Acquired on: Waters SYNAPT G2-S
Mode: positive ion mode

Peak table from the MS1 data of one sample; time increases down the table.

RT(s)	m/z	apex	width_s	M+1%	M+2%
567	137.057	5.9e2	10	-	-
567	109.063	5.8e2	10	-	-
567	139.074	5.7e2	47	-	-
567	204.099	5.7e2	7	-	-
567	292.117	5.5e2	25	-	-
567	181.083	5.4e2	48	-	-
567	294.141	5.2e2	14	-	-
567	418.220	4.9e2	17	-	-
567	234.111	4.7e2	18	-	-
567	189.055	4.6e2	11	-	-
567	196.094	4.3e2	7	-	-
568	361.136	1.0e3	14	-	-
568	471.112	9.7e2	70	-	-
568	253.115	9.5e2	22	-	-
568	448.126	7.8e2	13	-	-
568	395.189	7.8e2	20	-	-
568	432.102	7.4e2	29	-	-
568	493.224	7.3e2	11	-	-
568	752.628	6.5e2	16	61	-
568	211.094	6.3e2	14	-	-
568	779.648	5.6e2	31	-	-
568	307.125	5.3e2	31	-	-
568	319.056	5.2e2	44	-	-
568	170.127	5.0e2	18	-	-
568	490.153	4.6e2	35	-	-
568	304.116	4.5e2	11	-	-
569	455.140	9.6e2	11	49	-
569	372.101	8.3e2	29	-	-
569	347.126	5.8e2	18	-	-
569	339.161	5.7e2	11	-	-
569	528.506	4.5e2	9	-	-
569	126.075	4.5e2	13	-	-
569	299.106	4.2e2	16	-	-
570	488.139	1.1e3	17	-	-
570	318.096	8.2e2	10	-	-
570	670.262	6.8e2	12	-	-
570	843.380	6.6e2	22	-	-
570	331.098	6.5e2	6	-	-
570	423.157	4.7e2	5	-	-
570	362.123	4.3e2	19	-	-
570	360.146	4.0e2	17	-	-
571	312.083	7.6e2	95	-	-
571	416.127	6.0e2	35	-	-
571	482.399	4.8e2	31	-	-
571	433.159	4.1e2	15	-	-
573	429.089	7.0e2	16	-	-
573	215.070	5.4e2	78	-	-
573	570.449	5.4e2	53	-	-
573	215.089	4.2e2	17	-	-
574	291.066	8.3e2	15	-	-
574	701.307	7.9e2	17	-	-
574	385.122	6.1e2	31	-	-
574	470.139	5.1e2	7	-	-
575	603.271	8.0e2	39	-	-
575	407.330	5.6e2	84	-	-
575	530.521	4.1e2	8	-	-
576	418.105	6.0e2	37	-	-
576	247.058	5.4e2	38	-	-
576	103.074	4.9e2	25	-	-
576	348.064	4.6e2	31	-	-
576	368.175	4.0e2	13	-	-
577	236.087	8.1e2	67	-	-
577	556.238	7.5e2	30	-	-
577	444.172	6.9e2	23	-	-
577	529.192	5.3e2	9	-	-
577	475.128	5.3e2	19	-	-
577	345.073	4.4e2	9	-	-
578	461.198	6.1e2	89	-	-
578	306.057	5.8e2	13	-	-
578	424.194	4.6e2	10	-	-
578	114.090	4.5e2	27	-	-
578	557.437	4.0e2	6	-	-
579	307.039	8.3e2	29	-	-
579	550.245	7.9e2	140	-	-
580	387.083	6.3e2	6	-	-
580	276.085	4.8e2	10	-	-
580	240.060	4.1e2	14	-	-
581	843.380	7.1e2	87	-	-
581	333.111	6.6e2	17	-	-
581	405.094	5.0e2	13	-	-
582	390.160	5.3e2	8	-	-
582	308.107	4.9e2	43	-	-
582	118.064	4.7e2	17	-	-
582	741.299	4.6e2	36	-	-
583	162.089	4.9e2	11	-	-
585	197.079	5.4e2	37	-	-
585	418.237	4.2e2	19	-	-
586	361.084	6.9e2	57	-	-
586	402.130	6.5e2	27	-	-
586	170.127	4.7e2	7	-	-
586	233.043	4.6e2	7	-	-
587	313.067	1.1e3	25	-	-
587	401.098	7.9e2	25	-	-
587	388.122	7.4e2	11	-	-
587	455.158	4.4e2	12	-	-
587	394.238	4.2e2	15	-	-
587	290.087	4.1e2	7	-	-
588	486.182	5.2e2	10	-	-
588	763.208	4.3e2	22	-	-
588	299.106	4.0e2	6	-	-
